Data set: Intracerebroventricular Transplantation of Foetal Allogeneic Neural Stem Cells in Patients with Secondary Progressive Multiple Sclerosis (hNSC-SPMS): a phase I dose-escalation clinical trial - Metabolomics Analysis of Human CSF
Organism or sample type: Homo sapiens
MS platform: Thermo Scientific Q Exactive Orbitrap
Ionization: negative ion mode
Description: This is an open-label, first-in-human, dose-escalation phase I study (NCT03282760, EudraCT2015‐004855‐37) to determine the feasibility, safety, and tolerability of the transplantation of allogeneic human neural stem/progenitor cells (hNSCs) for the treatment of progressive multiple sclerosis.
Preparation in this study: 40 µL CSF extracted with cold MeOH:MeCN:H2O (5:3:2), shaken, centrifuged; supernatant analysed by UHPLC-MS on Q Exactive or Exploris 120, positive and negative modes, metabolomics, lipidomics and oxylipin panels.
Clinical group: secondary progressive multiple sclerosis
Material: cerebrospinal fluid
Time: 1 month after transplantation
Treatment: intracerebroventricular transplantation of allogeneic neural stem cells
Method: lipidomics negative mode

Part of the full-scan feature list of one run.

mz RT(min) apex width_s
536.934 0.39 6.1e4 5
642.982 0.40 9.4e4 5
426.961 0.40 9.2e4 7
204.970 0.40 8.2e4 5
331.000 0.40 8.0e4 9
314.969 0.40 7.1e4 4
411.024 0.40 6.8e4 5
630.960 0.40 5.9e4 3
194.093 0.40 5.2e4 43
518.968 0.40 3.5e4 3
682.975 0.40 3.3e4 3
470.997 0.40 3.0e4 5
264.136 0.40 2.8e4 34
168.019 0.40 2.8e4 3
224.032 0.41 8.7e4 7
222.125 0.41 6.9e4 44
146.024 0.41 5.7e4 4
217.109 0.41 4.4e4 50
422.991 0.41 3.8e4 5
191.093 0.41 3.6e4 51
151.039 0.41 3.4e4 4
227.101 0.42 6.4e4 10
635.001 0.42 4.1e4 3
552.999 0.42 3.8e4 4
232.965 0.42 3.7e4 3
229.109 0.42 3.3e4 42
248.997 0.42 3.0e4 3
248.141 0.42 6.0e4 98
242.176 0.42 4.3e4 5
174.066 0.42 3.8e4 42
182.093 0.42 3.6e4 43
247.120 0.42 3.0e4 31
405.024 0.42 2.6e4 4
611.041 0.42 2.5e4 5
145.097 0.43 5.5e4 10
179.082 0.43 5.1e4 81
263.095 0.43 3.8e4 10
282.958 0.43 3.4e4 5
255.108 0.43 3.2e4 7
171.067 0.43 2.7e4 44
340.987 0.43 2.7e4 5
381.010 0.44 4.5e4 16
173.104 0.44 3.8e4 8
218.093 0.44 1.9e4 47
463.012 0.44 4.1e4 10
284.030 0.44 3.2e4 18
249.136 0.44 2.6e4 61
329.940 0.44 1.9e4 5
278.151 0.44 1.9e4 47
220.109 0.45 3.9e4 70
203.093 0.45 3.7e4 45
135.055 0.45 2.8e4 62
258.984 0.45 2.1e4 6
192.958 0.45 1.8e4 7
282.995 0.45 1.6e4 13
260.117 0.45 1.2e4 3
190.098 0.46 7.8e4 80
165.066 0.46 4.1e4 63
275.152 0.46 2.9e4 48
232.109 0.46 2.8e4 61
192.077 0.46 2.6e4 45
213.124 0.46 2.5e4 43
259.083 0.46 2.2e4 6
175.062 0.46 2.0e4 43
251.151 0.46 1.8e4 9
241.109 0.46 1.2e4 39
189.078 0.47 2.8e4 39
179.093 0.47 2.2e4 49
223.108 0.47 2.2e4 39
178.977 0.47 1.7e4 5
299.007 0.48 7.0e4 24
176.980 0.48 3.4e4 9
167.118 0.48 1.2e4 3
262.102 0.49 3.8e4 10
321.120 0.49 2.8e4 8
127.050 0.49 1.4e4 45
131.035 0.50 1.2e4 6
212.104 0.51 3.0e4 41
144.056 0.51 2.2e4 42
323.927 0.51 1.3e4 4
209.067 0.51 4.7e4 10
307.932 0.51 1.2e4 3
150.988 0.52 7.4e4 6
247.031 0.52 2.6e4 4
310.931 0.52 1.8e4 5
308.931 0.52 1.3e4 3
134.071 0.52 1.1e4 40
226.061 0.52 1.1e4 3
247.044 0.52 1.1e4 2
255.172 0.52 1.0e4 4
225.062 0.53 9.8e4 8
224.032 0.53 7.0e4 8
242.038 0.53 3.7e4 6
152.967 0.53 2.3e4 9
324.925 0.53 1.5e4 4
305.031 0.54 5.7e4 7
197.093 0.54 4.4e4 95
285.026 0.54 3.2e4 20
326.926 0.54 1.8e4 6
351.016 0.54 1.7e4 17
724.985 0.54 1.4e4 6
290.151 0.54 1.2e4 38
262.120 0.54 1.1e4 5
265.131 0.54 1.1e4 31
243.135 0.54 9.2e3 2
243.036 0.54 2.5e4 12
265.167 0.54 1.1e4 6
304.167 0.54 9.9e3 21
323.021 0.54 9.6e3 4
524.136 0.54 8.7e3 4
202.939 0.56 9.3e3 20
293.176 0.56 9.1e3 2
181.035 0.56 3.8e4 13
226.029 0.56 1.1e4 12
165.077 0.56 1.1e4 31
163.051 0.56 9.0e3 7
135.044 0.57 8.3e3 5
198.077 0.59 9.3e3 4
522.083 0.60 1.2e4 7
237.149 0.60 1.0e4 3
179.071 0.60 9.7e3 3
214.189 0.60 7.7e3 3
155.082 0.61 3.7e4 100
270.079 0.61 9.6e3 2
189.007 0.61 8.2e3 3
138.074 0.61 1.1e4 26
508.122 0.62 1.2e4 33
447.083 0.63 9.3e3 5
374.045 0.63 9.1e3 3
191.101 0.63 9.1e3 5
219.088 0.63 1.1e4 31
257.141 0.63 9.2e3 2
230.130 0.63 8.3e3 4
187.108 0.64 1.1e4 20
243.135 0.64 9.8e3 15
214.108 0.64 8.8e3 10
164.090 0.64 7.4e3 2
232.120 0.65 9.6e3 6
142.050 0.65 9.5e3 5
231.114 0.65 8.7e3 8
372.066 0.65 8.5e3 2
300.026 0.65 2.6e4 22
142.040 0.65 1.0e4 28
182.118 0.65 1.0e4 25
186.078 0.65 9.3e3 18
293.162 0.66 1.0e4 21
595.101 0.67 9.1e3 7
222.088 0.67 8.5e3 14
229.119 0.68 9.3e3 5
158.892 0.68 3.8e4 45
144.102 0.68 1.1e4 6
522.083 0.68 1.0e4 5
277.131 0.68 9.3e3 11
308.198 0.69 1.0e4 6
194.118 0.69 9.9e3 9
134.046 0.69 9.1e3 5
282.183 0.69 8.1e3 3
147.055 0.70 2.9e4 80
274.156 0.70 1.6e4 43
213.078 0.70 8.6e3 14
344.039 0.70 8.4e3 5
285.136 0.70 6.8e3 5
302.162 0.70 1.1e4 20
294.146 0.70 9.4e3 6
230.093 0.70 9.3e3 14
244.155 0.71 8.6e3 7
552.998 0.71 7.3e3 3
320.198 0.72 1.2e4 10
258.125 0.72 1.2e4 31
232.155 0.72 9.3e3 4
328.943 0.72 6.8e3 3
160.892 0.72 7.1e4 50
164.895 0.72 4.3e4 46
447.082 0.72 9.5e3 5
212.093 0.72 8.2e3 4
286.934 0.73 9.6e3 6
374.046 0.73 7.8e3 4
129.054 0.73 7.7e3 4
201.904 0.74 1.9e4 48
145.051 0.74 1.8e4 47
227.094 0.75 1.2e4 28
524.136 0.75 1.0e4 6
183.067 0.75 9.6e3 4
154.106 0.75 8.7e3 8
230.104 0.75 1.4e4 38
198.059 0.75 1.0e4 7
209.104 0.75 9.7e3 7
201.940 0.75 8.5e3 8
159.102 0.75 7.7e3 6
226.108 0.76 9.5e3 7
237.144 0.76 9.1e3 10
303.183 0.76 7.7e3 4
204.124 0.76 7.3e3 5
172.051 0.77 8.3e3 4
509.119 0.77 7.8e3 4
294.146 0.78 1.2e4 2
253.120 0.78 1.1e4 22
246.136 0.78 8.3e3 10
255.125 0.79 9.5e3 5
257.141 0.79 9.5e3 15
522.083 0.79 8.8e3 5
447.082 0.79 8.7e3 3
190.062 0.79 7.9e3 6
225.186 0.79 7.6e3 3
164.082 0.79 1.1e5 45
149.071 0.79 8.4e4 48
156.894 0.79 5.5e4 43
188.082 0.79 4.9e4 66
127.087 0.79 4.4e4 43
205.109 0.79 4.4e4 52
166.098 0.79 4.4e4 69
130.040 0.79 3.6e4 79
132.056 0.79 3.3e4 53
125.071 0.79 3.0e4 60
180.077 0.79 2.7e4 43
133.040 0.79 2.3e4 54
183.077 0.79 2.1e4 60
168.113 0.79 2.0e4 54
241.119 0.79 1.6e4 42
201.078 0.79 1.6e4 30
160.051 0.79 1.5e4 41
158.071 0.79 1.4e4 56
217.098 0.79 1.3e4 38
186.067 0.79 1.2e4 17
279.146 0.79 1.2e4 20
306.183 0.79 1.2e4 36
232.120 0.79 1.1e4 24
288.182 0.79 1.1e4 7
221.093 0.79 1.0e4 6
251.115 0.79 1.0e4 11
242.104 0.79 9.9e3 16
282.183 0.79 9.6e3 8
173.118 0.79 9.5e3 9
337.236 0.79 9.5e3 2
142.050 0.79 9.3e3 11
244.155 0.79 8.7e3 19
189.066 0.79 8.4e3 3
177.086 0.79 7.9e3 3
162.019 0.79 7.8e3 7
197.154 0.79 7.7e3 3
317.977 0.79 7.2e3 5
216.089 0.79 7.0e3 3
252.172 0.79 7.0e3 5
150.066 0.80 1.1e5 46
162.893 0.80 9.4e4 42
153.066 0.80 4.3e4 79
161.893 0.80 4.1e4 49
154.098 0.80 2.8e4 56
159.067 0.80 2.6e4 41
147.067 0.80 1.7e4 43
207.125 0.80 1.6e4 40
160.087 0.80 1.4e4 45
231.114 0.80 1.2e4 3
161.082 0.80 1.1e4 29
133.051 0.80 9.4e3 7
288.147 0.80 9.4e3 22
194.082 0.80 8.6e3 13
212.093 0.81 8.3e3 9
179.071 0.81 7.3e3 3
236.977 0.82 1.2e4 6
159.893 0.82 6.6e4 42
140.082 0.82 1.7e4 40
244.109 0.82 1.1e4 17
299.151 0.82 9.8e3 3
191.101 0.82 9.2e3 12
204.903 0.83 2.8e4 43
202.903 0.83 1.9e4 48
256.120 0.83 1.2e4 35
301.060 0.83 1.1e4 5
303.147 0.83 8.6e3 3
324.193 0.83 8.6e3 6
307.178 0.83 8.2e3 8
129.055 0.83 8.0e3 8
264.952 0.84 2.1e4 47
135.044 0.84 9.2e3 10
254.865 0.84 9.0e3 8
148.087 0.84 7.9e3 4
176.092 0.84 1.4e4 34
310.178 0.84 1.2e4 37
319.178 0.84 1.0e4 13
201.124 0.84 8.7e3 3
433.019 0.84 8.3e3 4
229.119 0.84 7.8e3 8
242.873 0.84 7.6e3 11
201.103 0.84 7.4e3 10
181.061 0.84 6.7e3 3
191.082 0.85 4.1e4 66
151.050 0.85 3.6e4 64
156.056 0.85 1.6e4 40
173.082 0.85 1.6e4 43
169.061 0.85 1.4e4 57
151.070 0.85 1.0e4 26
238.969 0.85 9.6e3 17
498.093 0.85 8.8e3 4
297.182 0.85 6.6e3 3
134.035 0.86 1.6e4 48
187.062 0.86 1.1e4 13
327.193 0.86 9.6e3 5
172.062 0.86 8.3e3 8
175.133 0.86 7.3e3 3
177.077 0.86 3.5e4 30
193.109 0.86 2.3e4 60
198.905 0.86 1.7e4 37
218.104 0.86 9.4e3 13
146.035 0.86 8.3e3 6
285.136 0.86 7.2e3 5
164.090 0.86 7.1e3 5
157.051 0.87 2.3e4 43
256.866 0.87 1.2e4 25
133.076 0.87 8.2e3 10
400.999 0.87 8.0e3 3
251.115 0.88 7.9e3 2
226.029 0.89 1.2e4 10
214.108 0.89 9.1e3 17
366.034 0.89 8.5e3 4
136.039 0.89 8.1e3 3
189.066 0.89 7.8e3 12
463.012 0.89 6.9e3 5
183.138 0.89 6.9e3 3
293.176 0.90 1.2e4 5
303.183 0.90 1.0e4 10
198.077 0.90 1.0e4 26
210.088 0.90 8.8e3 7
333.193 0.90 7.5e3 3
262.120 0.91 1.0e4 19
291.147 0.91 1.0e4 23
252.172 0.91 8.9e3 6
200.093 0.91 7.8e3 3
190.062 0.91 7.8e3 5
498.093 0.91 8.8e3 8
234.872 0.92 1.4e4 24
194.129 0.92 1.1e4 21
272.141 0.92 9.9e3 20
160.935 0.92 9.0e3 5
133.051 0.92 8.9e3 4
230.093 0.92 8.8e3 3
179.071 0.92 7.8e3 3
253.866 0.92 7.5e3 5
229.144 0.92 7.0e3 3
281.187 0.93 1.1e4 6
466.111 0.93 8.8e3 7
134.046 0.93 8.5e3 16
242.151 0.93 7.4e3 4
186.077 0.93 7.3e3 3
204.940 0.93 1.4e4 41
173.092 0.93 8.6e3 12
671.099 0.93 7.3e3 3
522.083 0.94 9.8e3 6
307.178 0.94 7.8e3 4
213.113 0.94 7.8e3 2
237.871 0.95 1.3e4 26
238.892 0.95 8.9e3 8
291.183 0.95 7.5e3 2
277.131 0.95 7.3e3 3
239.129 0.96 7.6e3 2
156.077 0.96 7.6e3 12
195.138 0.96 1.1e4 5
154.106 0.96 9.8e3 8
237.044 0.96 9.0e3 9
351.016 0.98 1.0e4 2
245.151 0.98 1.3e4 37
197.118 0.98 8.6e3 5
202.939 0.98 8.2e3 4
229.156 0.98 7.6e3 4
271.228 0.99 1.0e4 14
160.097 0.99 1.0e4 36
182.101 0.99 8.7e3 5
204.124 0.99 8.5e3 4
242.104 1.00 8.3e3 8
196.117 1.00 7.9e3 3
178.087 1.00 1.1e4 33
201.124 1.00 7.7e3 8
159.014 1.01 3.2e4 86
257.151 1.01 1.7e4 38
426.022 1.01 1.0e4 22
229.119 1.01 9.5e3 5
221.093 1.01 8.9e3 13
136.039 1.01 6.9e3 3
274.131 1.01 6.3e3 3
377.058 1.02 2.1e4 5
167.118 1.02 1.4e4 45
447.082 1.02 9.1e3 13
284.170 1.02 8.8e3 6
236.870 1.02 8.0e3 5
186.067 1.02 7.6e3 4
399.040 1.03 1.1e4 6
329.022 1.03 9.9e3 2
304.167 1.03 8.9e3 8
225.136 1.03 8.2e3 4
466.112 1.03 8.0e3 4
162.019 1.03 7.3e3 4
255.055 1.05 1.4e4 10
375.025 1.05 1.0e4 8
288.182 1.05 9.4e3 4
237.161 1.05 9.0e3 5
188.092 1.05 7.8e3 4
522.084 1.05 9.7e3 3
184.009 1.06 1.1e4 30
265.167 1.06 1.1e4 25
140.071 1.07 8.1e4 45
